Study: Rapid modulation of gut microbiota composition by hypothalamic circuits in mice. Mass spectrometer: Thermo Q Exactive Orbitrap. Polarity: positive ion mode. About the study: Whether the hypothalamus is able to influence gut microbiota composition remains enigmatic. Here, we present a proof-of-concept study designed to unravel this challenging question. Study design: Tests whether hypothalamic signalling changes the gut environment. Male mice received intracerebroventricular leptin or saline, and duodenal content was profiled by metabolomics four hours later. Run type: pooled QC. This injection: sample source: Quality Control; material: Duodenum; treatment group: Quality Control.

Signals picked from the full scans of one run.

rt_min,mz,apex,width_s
17.27,202.1549,6.9e4,119
17.27,230.1861,6.5e4,186
17.27,130.1086,6.4e4,93
17.27,117.1023,6.4e4,382
17.27,164.0739,5.1e4,13
17.27,164.1070,4.9e4,135
17.27,597.8533,4.9e4,35
17.27,441.3396,3.7e4,48
17.32,260.1966,7.6e5,13
17.32,115.0865,5.3e5,58
17.32,244.1653,2.4e5,16
17.32,315.2024,1.8e5,22
17.32,418.2656,8.7e4,13
17.32,113.0903,4.5e4,80
17.32,219.1338,3.7e4,22
17.37,317.1929,4.7e5,13
17.37,338.1818,3.6e5,16
17.37,150.1277,4.0e4,372
17.43,359.2033,8.6e4,19
17.43,333.2131,7.3e4,13
17.43,346.2078,5.0e4,19
17.43,409.3136,4.0e4,16
17.48,114.0912,1.5e5,64
17.48,262.1758,1.1e5,13
17.48,388.2299,4.4e4,19
17.48,373.3138,4.3e4,71
17.48,160.1080,3.9e4,250
17.48,168.1131,3.9e4,26
17.48,376.3411,3.6e4,32
17.53,428.7839,1.4e5,16
17.53,278.1279,9.3e4,32
17.53,298.1507,6.7e4,16
17.53,114.0768,4.5e4,170
17.53,186.0762,3.6e4,38
17.53,142.0975,3.3e4,64
17.59,284.1350,6.2e5,13
17.59,114.0622,4.0e5,67
17.59,310.1758,2.4e5,13
17.59,306.1169,1.4e5,13
17.59,176.1030,4.0e4,29
